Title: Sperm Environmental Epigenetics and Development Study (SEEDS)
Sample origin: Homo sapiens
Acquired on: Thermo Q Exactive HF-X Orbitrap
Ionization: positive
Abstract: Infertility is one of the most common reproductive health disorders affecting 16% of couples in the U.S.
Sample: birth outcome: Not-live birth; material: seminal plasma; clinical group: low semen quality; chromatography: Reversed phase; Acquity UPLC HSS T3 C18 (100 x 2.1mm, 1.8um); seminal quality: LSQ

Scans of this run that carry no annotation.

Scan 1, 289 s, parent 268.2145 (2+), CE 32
58.0653	13
81.0700	62
84.0809	21
98.0967	11
99.0807	43
112.1122	39
129.1389	11
182.0580	50
201.6599	24
210.0528	100
210.1730	21
219.1380	9
250.6968	11
259.2103	11
259.7041	19
268.2147	49
291.2051	11
419.3387	16

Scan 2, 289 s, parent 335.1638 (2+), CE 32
84.0806	70
86.0967	47
102.1466	42
110.0711	60
112.1113	72
120.2640	43
123.7121	45
129.1377	100
130.0655	86
187.1069	57
230.9478	52
302.8206	56
321.0513	72

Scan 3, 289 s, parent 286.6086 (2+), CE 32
88.0392	15
110.0714	47
130.0652	100
131.0685	9
146.0600	9
159.0918	21
170.0596	18
188.0707	49
206.0923	34
225.0973	15
233.5942	10
236.0666	10
246.0877	19
253.0927	45
254.6014	16
255.0948	12
263.6056	58
264.1073	15

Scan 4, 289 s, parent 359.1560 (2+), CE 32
70.0652	30
72.0809	55
84.0445	41
88.0394	39
102.0548	28
112.0867	21
130.0501	27
148.0603	24
152.0713	30
213.1233	23
239.1017	30
241.1290	15
257.1111	34
259.0911	15
306.6361	15
397.1918	20
433.2033	100
434.2020	18

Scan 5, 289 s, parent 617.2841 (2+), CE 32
101.0713	22
102.0549	65
110.0717	17
129.1023	40
130.0500	93
147.0766	96
217.0819	24
234.1089	75
240.1347	17
241.0809	16
259.0926	52
355.1626	31
552.7604	27
576.3017	17
617.2872	100
704.3542	15
975.4752	28
1000.4456	14

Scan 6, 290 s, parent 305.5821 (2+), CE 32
84.0809	3
129.1023	7
130.0653	100
131.0684	7
136.0757	12
159.0914	6
188.0706	5
211.0506	3
218.8698	3
248.0716	9
291.0365	4
296.5769	8
305.5817	16
308.0665	9
334.0824	3
366.0740	3
463.0883	3
481.1003	5

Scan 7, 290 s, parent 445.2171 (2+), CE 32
70.0654	20
72.0809	85
84.0444	46
84.0809	50
86.0966	31
101.0706	14
102.0552	26
110.0712	32
118.0870	18
129.1026	100
239.1509	15
240.1357	18
284.0885	11
337.1511	22
355.1611	56
361.2095	19
472.2417	18
489.2689	15

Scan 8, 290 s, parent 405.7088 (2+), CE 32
72.1561	22
82.3454	26
84.0809	54
86.0963	68
87.0553	28
110.0715	82
112.1121	31
129.1027	63
136.0883	29
156.0781	37
292.1386	23
383.7153	100
384.2115	54

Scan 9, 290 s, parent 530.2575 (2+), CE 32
84.0444	20
84.0808	33
86.0964	20
88.0394	40
110.0719	16
129.1023	97
133.0609	100
186.1234	32
189.1233	16
227.0659	32
244.0931	76
370.2147	25
374.2393	16
512.7369	18
530.2554	29
558.3253	56
645.3572	23
816.4219	44

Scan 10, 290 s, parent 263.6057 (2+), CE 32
88.0394	35
110.0715	72
132.0808	18
159.0919	59
190.0617	12
206.0926	100
206.5943	20
211.0834	9
233.5950	26
237.0810	12
246.0874	48
246.5894	11
253.0933	14
254.6013	30
255.0943	24
256.1074	13
263.6059	38
274.1186	22

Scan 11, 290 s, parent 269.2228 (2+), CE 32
58.0654	22
81.0700	68
84.0810	31
98.0961	14
99.0806	55
112.1123	62
129.1386	18
182.0574	26
202.6673	25
210.0527	51
211.1805	19
251.7045	23
260.2168	24
260.7102	58
261.2131	16
269.2222	100
293.2221	16
421.3529	20

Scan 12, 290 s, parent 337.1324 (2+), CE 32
56.0497	8
74.0600	29
102.0551	20
110.0715	24
120.0657	49
130.0653	100
131.0688	6
159.0919	6
170.0605	6
206.0924	8
225.0981	13
235.0834	8
236.0669	9
253.0932	54
263.6054	14
350.1097	10
368.1200	33
526.1982	6

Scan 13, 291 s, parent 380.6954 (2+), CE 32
70.0289	27
72.0809	100
84.0809	16
101.0711	10
118.0864	13
127.0506	8
129.1024	63
145.0610	15
173.0560	14
226.1189	25
239.1503	16
240.1340	17
244.1291	9
355.1610	8
361.2087	9
471.2563	7
472.2439	10
489.2668	8

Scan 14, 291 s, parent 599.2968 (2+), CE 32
110.0715	47
127.0869	12
141.1024	16
169.0974	15
186.1239	72
214.1187	27
229.1186	6
243.1089	9
492.7409	9
546.7766	9
547.2734	6
590.2938	9
590.7888	10
599.2981	100
756.3643	7
885.4073	10
984.4763	17
985.4720	6

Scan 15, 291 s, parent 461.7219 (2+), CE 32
70.0289	20
72.0809	100
84.0446	13
84.0812	14
86.0963	12
101.0708	10
118.0861	10
129.1023	32
145.0617	17
173.0552	17
210.1138	16
226.1189	31
244.1296	13
272.1241	10
366.6928	12
452.7148	22
453.2202	11
633.3058	18

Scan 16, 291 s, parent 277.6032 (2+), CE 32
88.0398	33
110.0715	90
112.1127	27
124.9919	24
129.1390	28
130.0648	70
157.1509	65
159.0926	41
188.0714	25
206.0914	85
218.8717	28
231.1156	41
235.1714	31
246.0901	41
253.0950	31
254.6035	37
255.0969	34
263.6060	100

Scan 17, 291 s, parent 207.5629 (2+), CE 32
72.9371	65
84.9600	97
89.9397	37
100.9914	46
104.9633	38
128.9570	57
128.9869	52
131.9497	35
146.9672	57
146.9965	91
149.9610	36
157.9660	89
164.9781	37
165.0076	95
174.9921	100
178.9569	91
192.9724	78
193.0029	57

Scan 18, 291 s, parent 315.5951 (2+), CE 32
72.0808	9
84.0807	12
112.1115	6
129.1020	13
130.0654	83
131.0683	7
170.0605	14
229.5714	14
258.0823	73
258.5821	20
283.0487	13
287.0846	27
287.5876	9
301.0585	47
302.0589	7
306.5893	21
307.0861	13
315.5960	100

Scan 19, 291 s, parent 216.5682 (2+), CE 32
84.0446	89
85.0286	21
88.0395	44
98.0237	35
102.0551	100
133.0609	14
136.0392	16
139.0506	23
154.0502	29
157.0612	39
171.0348	16
172.0607	34
181.0610	88
186.9697	16
189.0461	38
199.0710	17
202.9647	26
203.0147	14

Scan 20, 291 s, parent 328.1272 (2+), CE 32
72.0807	7
110.0715	17
130.0654	100
131.0686	7
136.0870	2
225.0999	5
235.0833	2
236.0660	4
253.0932	19
269.5988	4
283.0372	2
292.0426	4
350.1137	2
368.1230	6
425.1420	3
443.1969	2
526.1888	2

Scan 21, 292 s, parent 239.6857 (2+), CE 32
83.0606	16
84.0444	5
84.0810	13
128.0831	3
129.1024	100
129.1247	3
131.1184	7
139.0867	3
209.0678	5
211.0254	3
213.1625	5
222.1239	8
222.1618	9
224.9707	4
225.0418	33
226.0477	7
227.0224	9
242.0390	3

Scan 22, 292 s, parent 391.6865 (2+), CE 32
70.0283	4
72.0809	48
84.0804	5
101.0703	7
129.1021	16
149.0232	5
239.1520	7
240.1341	8
307.1616	6
334.1740	6
342.1514	18
355.1801	8
361.2086	5
368.6815	5
382.6827	4
383.1714	11
391.6859	100
683.2881	5

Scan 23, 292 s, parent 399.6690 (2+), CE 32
72.0809	100
87.0552	13
110.0716	89
127.0867	20
141.1025	18
152.0714	13
169.0974	12
186.1242	51
350.1343	15
378.6859	15
388.5160	22
388.8486	13
399.6717	27
426.2213	12
434.1982	11
443.2122	29
492.7429	37
493.2443	15

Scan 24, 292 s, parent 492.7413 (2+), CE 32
70.0653	5
72.0809	34
102.0550	5
110.0715	64
201.1235	11
229.1178	10
261.0615	7
378.6875	9
426.2216	17
426.7244	6
440.2190	14
440.7182	6
449.2267	7
483.7359	19
484.2387	8
492.7412	100
714.3777	6
742.3758	10

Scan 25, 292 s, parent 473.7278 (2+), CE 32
72.0808	71
84.0446	30
84.0809	27
102.0549	37
118.0864	28
124.0392	23
129.1024	92
141.0660	78
159.0765	100
187.0721	76
226.1183	19
239.1506	23
240.1341	37
355.1595	21
356.1629	20
361.2093	30
380.6938	28
760.3860	38

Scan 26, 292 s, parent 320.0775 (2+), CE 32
112.1119	8
159.0468	19
164.9604	7
173.9658	10
177.0582	11
185.9828	9
205.0364	20
214.0399	15
256.0428	15
275.0506	8
284.0558	47
284.5575	12
293.0619	72
293.5657	23
302.0672	100
302.5677	31
311.0708	24
311.5724	8

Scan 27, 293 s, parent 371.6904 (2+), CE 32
55.0546	9
72.0809	100
87.0552	9
110.0715	47
127.0511	10
127.0864	17
129.1024	19
141.1022	11
156.0770	29
186.1239	28
226.1187	32
239.1505	9
335.1702	12
359.5044	15
359.8391	11
399.6908	13
449.2263	19
449.7253	11

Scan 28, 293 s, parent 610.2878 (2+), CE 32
110.0715	11
129.1026	4
169.0971	2
186.1239	8
214.1168	2
265.0905	2
475.2374	2
489.2376	4
498.2414	3
543.7695	6
544.2758	2
557.7620	6
558.2708	4
566.7665	2
601.2822	4
601.7653	5
602.2774	3
610.2875	100

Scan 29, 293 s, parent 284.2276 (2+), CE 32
58.0654	33
81.0698	35
84.0445	33
84.0808	40
112.1119	81
129.1388	28
226.1023	21
250.6955	40
251.1943	23
259.2077	24
259.7016	30
266.7064	21
268.2164	71
268.7139	32
275.7173	20
284.2261	100
286.0112	53
302.0612	21

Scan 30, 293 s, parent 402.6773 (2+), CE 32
70.0285	5
72.0809	24
84.0807	10
110.0725	5
112.1122	11
129.1043	4
324.1671	7
353.1445	12
370.6512	7
379.6555	6
392.6748	9
402.6775	100
435.2336	12
568.2621	7
667.3311	10
683.2736	6
782.3554	28
783.3649	6

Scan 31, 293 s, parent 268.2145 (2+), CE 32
58.0655	17
81.0700	100
84.0808	32
98.0963	17
99.0806	76
112.1123	64
129.1390	18
201.6594	38
202.1610	8
210.1729	34
219.1385	17
250.6965	15
259.2086	14
259.7035	21
268.2148	72
291.2064	21
345.2530	8
419.3384	27

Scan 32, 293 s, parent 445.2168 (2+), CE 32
72.0809	100
84.0447	39
84.0811	19
102.0550	18
118.0865	22
129.1024	65
181.0605	15
239.1503	22
240.1347	21
284.0881	12
337.1497	28
355.1617	69
361.2078	27
383.1550	17
471.2583	12
472.2428	17
489.2703	21
754.3346	13

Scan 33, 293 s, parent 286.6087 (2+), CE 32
72.0810	16
110.0713	28
130.0651	54
131.0491	10
159.0900	12
188.0709	23
194.0636	93
195.0650	7
197.0495	16
206.0923	14
212.0743	100
213.0780	14
230.0833	47
246.0870	8
253.0957	30
254.5994	7
263.6060	28
564.0875	9

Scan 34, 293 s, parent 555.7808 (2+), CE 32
110.0715	30
127.0870	15
141.1024	19
156.0770	37
169.0973	19
186.1239	100
201.1236	8
214.1187	35
229.1187	8
313.1878	7
449.2247	17
547.2693	8
555.7803	85
669.3321	12
760.3901	7
798.3768	19
897.4449	30
898.4466	11

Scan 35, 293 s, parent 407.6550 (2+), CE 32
70.0290	27
72.0810	100
84.0804	30
118.0860	14
127.0510	11
129.1029	14
234.0921	11
291.6003	13
311.0804	12
313.1232	14
335.1220	9
349.1143	51
349.6236	11
350.1422	21
358.1215	14
385.1562	9
398.6457	13
407.6574	36

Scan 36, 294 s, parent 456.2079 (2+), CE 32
72.0809	43
84.0444	32
84.0804	8
102.0551	22
129.1029	22
240.1363	11
267.0577	13
334.1718	9
355.1590	15
391.6822	9
397.6664	19
406.6716	12
435.2335	8
447.2028	95
447.7052	27
456.2073	100
645.3640	8
667.3386	12

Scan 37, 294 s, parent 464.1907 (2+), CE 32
72.0810	63
84.0444	13
84.0807	13
110.0711	12
226.1040	18
283.6141	16
339.1323	10
342.1575	35
348.1387	13
350.1338	19
396.6434	15
399.6693	36
405.6491	46
406.1521	14
414.6573	25
455.1852	100
455.6867	44
464.1902	88

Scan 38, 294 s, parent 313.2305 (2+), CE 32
58.0655	15
84.0809	17
91.0542	13
112.1126	19
149.0228	7
264.7120	4
281.0517	16
283.0296	5
286.7061	6
295.7119	23
297.0460	5
299.0622	70
300.0597	6
303.1220	5
304.2250	16
304.7182	27
305.2179	5
313.2299	100

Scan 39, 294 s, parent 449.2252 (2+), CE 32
72.0809	54
102.0548	6
110.0714	39
112.0869	4
156.0770	38
183.1128	5
201.1236	15
229.1183	10
239.1517	4
267.1079	4
335.1694	12
399.6892	4
426.2237	4
449.2251	100
532.2706	3
669.3312	7
742.3699	7
798.3746	4

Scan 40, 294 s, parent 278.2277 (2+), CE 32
58.0656	8
84.0811	16
103.1237	8
112.1119	24
129.1394	31
129.9721	9
142.1228	24
147.9815	8
148.6385	23
149.0249	11
150.0918	13
157.1521	100
157.6543	16
203.2229	20
205.9884	25
207.1403	11
208.8857	8
234.0885	17

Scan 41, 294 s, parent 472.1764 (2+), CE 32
70.0654	23
72.0808	47
84.0445	24
84.0809	41
86.0965	96
99.0555	17
110.0714	60
117.0671	17
129.1025	100
130.0496	30
147.0767	35
173.1279	31
240.1341	46
355.1651	31
463.1733	27
468.7486	35
579.7491	39
636.2944	22

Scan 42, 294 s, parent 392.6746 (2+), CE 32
59.2043	16
70.0650	23
72.0808	100
83.4923	14
84.0806	25
129.1027	46
149.0238	48
150.0271	21
216.8678	16
219.3421	14
231.1427	25
256.1735	26
308.1695	46
334.6846	19
338.1741	20
342.6520	21
356.1938	66
383.6719	37

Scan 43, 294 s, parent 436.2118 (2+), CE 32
70.0653	100
72.0809	87
84.0447	39
84.0807	57
86.0965	40
101.0703	12
110.0711	47
118.0870	14
120.0808	22
129.1021	90
222.1251	15
233.1156	11
239.1501	17
240.1366	22
337.1513	21
355.1610	52
377.6816	11
472.2416	14

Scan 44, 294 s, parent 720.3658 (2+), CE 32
102.0546	5
105.0668	8
110.0709	19
126.0558	5
129.0667	11
129.1026	23
216.0977	6
225.0933	5
240.0951	7
355.1233	8
373.1303	5
711.3477	15
711.8599	10
720.3660	100
841.4087	17
855.9056	12
856.4133	6
856.9038	5

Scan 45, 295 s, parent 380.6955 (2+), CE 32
70.0289	22
72.0809	100
84.0446	13
101.0711	14
118.0859	16
129.1026	75
145.0596	14
173.0577	16
215.8137	16
226.1196	30
239.1510	18
240.1346	25
272.1228	13
302.7935	17
361.2048	12
380.6904	14
472.2417	14
489.2579	12

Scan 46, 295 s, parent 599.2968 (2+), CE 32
84.0808	37
110.0716	100
121.0286	48
126.0552	73
129.1027	48
138.0547	54
144.0662	55
167.0338	36
186.0772	60
186.1201	36
201.1236	42
204.0867	56
274.0927	73
570.8218	98
571.3206	37
599.3036	71
672.3621	82
1140.6511	58

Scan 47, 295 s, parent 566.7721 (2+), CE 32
84.0445	12
84.0814	23
86.0963	14
101.0706	6
102.0554	6
110.0717	28
112.1128	14
129.1022	10
129.1379	17
156.0777	7
185.1642	6
186.1241	10
203.2229	14
498.2454	44
498.7419	16
535.4199	6
564.9829	7
566.7719	100

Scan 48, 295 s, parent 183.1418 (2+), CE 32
69.0332	43
70.0654	27
72.9368	32
104.9637	66
105.0337	29
105.9344	41
106.9340	28
112.1131	23
124.0504	44
125.0529	36
126.0553	98
132.9585	76
137.0592	25
143.0034	26
144.0672	32
150.9658	100
166.0508	26
168.9750	28

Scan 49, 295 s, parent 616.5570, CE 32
70.0651	83
84.0445	70
84.0806	85
86.0967	58
110.0709	100
129.1031	82
284.1436	32
302.8125	42
325.3580	37

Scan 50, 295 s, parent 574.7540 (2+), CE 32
84.0444	24
84.0810	53
86.0962	29
105.0661	18
110.0713	100
119.3908	17
129.1025	56
225.0981	17
347.1664	35
565.7579	21
574.7506	58
665.2695	21
693.3310	24

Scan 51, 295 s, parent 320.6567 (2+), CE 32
70.0650	46
84.0813	17
112.1119	27
127.0873	61
155.0812	26
159.0465	23
173.9655	23
177.0593	17
284.0562	64
293.0618	100
293.5632	18
294.0587	20
302.0652	100
302.5658	40
302.8008	16
307.0523	87
311.0782	21
486.2276	70

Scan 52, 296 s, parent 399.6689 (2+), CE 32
60.9761	17
70.0657	17
72.0810	53
110.0711	100
128.0527	18
156.0781	22
186.1247	23
388.5186	33

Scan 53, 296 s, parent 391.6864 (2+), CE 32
84.0446	18
86.0963	35
116.0709	23
132.1021	43
133.1055	22
149.0237	85
164.1075	20
167.0345	14
212.1278	26
229.1549	15
230.1382	74
242.0896	14
255.1700	33
307.1660	83
337.1749	22
355.1859	100
356.1902	20
373.1973	53

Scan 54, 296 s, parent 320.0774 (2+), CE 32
84.0812	29
112.1122	35
127.0870	38
155.0816	25
159.0470	30
162.3481	16
173.9683	17
214.0415	17
219.8617	16
256.0452	18
284.0560	63
293.0607	81
293.5693	25
302.0670	100
302.5653	34
311.0734	20
486.2322	40
637.0776	15

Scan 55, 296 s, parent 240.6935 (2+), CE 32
58.0654	14
72.0807	8
84.0810	8
112.1123	9
165.1341	12
167.1304	12
174.1384	11
214.1696	41
214.6720	11
222.6829	26
223.1753	100
223.6766	28
227.0210	11
229.0008	11
231.6884	35
232.1876	12
240.6921	8
423.3239	8

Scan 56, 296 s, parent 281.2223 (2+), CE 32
58.0655	6
84.0813	9
112.1120	15
235.1760	4
248.9637	4
263.7064	9
265.0216	6
266.9319	4
266.9953	7
272.7093	25
273.2096	7
281.2231	37
283.0296	20
299.0624	100
299.1413	4
300.0620	9
415.3026	3
433.3083	6

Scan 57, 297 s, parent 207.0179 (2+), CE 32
84.9599	82
100.9917	53
128.9584	37
128.9869	48
142.9365	18
145.9626	15
146.9682	72
146.9970	73
160.9476	20
161.0137	23
164.9093	17
164.9791	22
165.0080	81
174.9913	100
178.9569	72
192.9740	68
193.0032	43
225.0451	24

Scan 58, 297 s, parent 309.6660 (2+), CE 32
66.1470	11
70.0654	100
84.0812	24
112.1128	17
127.0873	26
129.1395	15
155.0826	31
161.1070	13
173.0922	41
208.8822	17
218.8688	25
225.1242	13
252.1345	19
262.8965	16
291.1538	14
349.1879	33
434.2374	13

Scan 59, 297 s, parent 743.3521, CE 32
54.0440	26
60.0444	48
70.0655	85
84.0455	41
84.0810	100
86.0966	81
101.0712	34
102.0557	26
110.0714	77
129.0671	28
129.1025	100
147.0787	28
186.1220	38

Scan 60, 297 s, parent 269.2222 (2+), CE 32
58.0654	25
81.0700	100
84.0809	35
98.0967	17
99.0806	77
112.1122	75
129.1389	24
202.6671	25
209.0781	20
210.0829	47
211.1804	21
221.1527	18
251.7036	22
260.2152	33
260.7103	43
269.2211	99
293.2220	18
421.3531	28
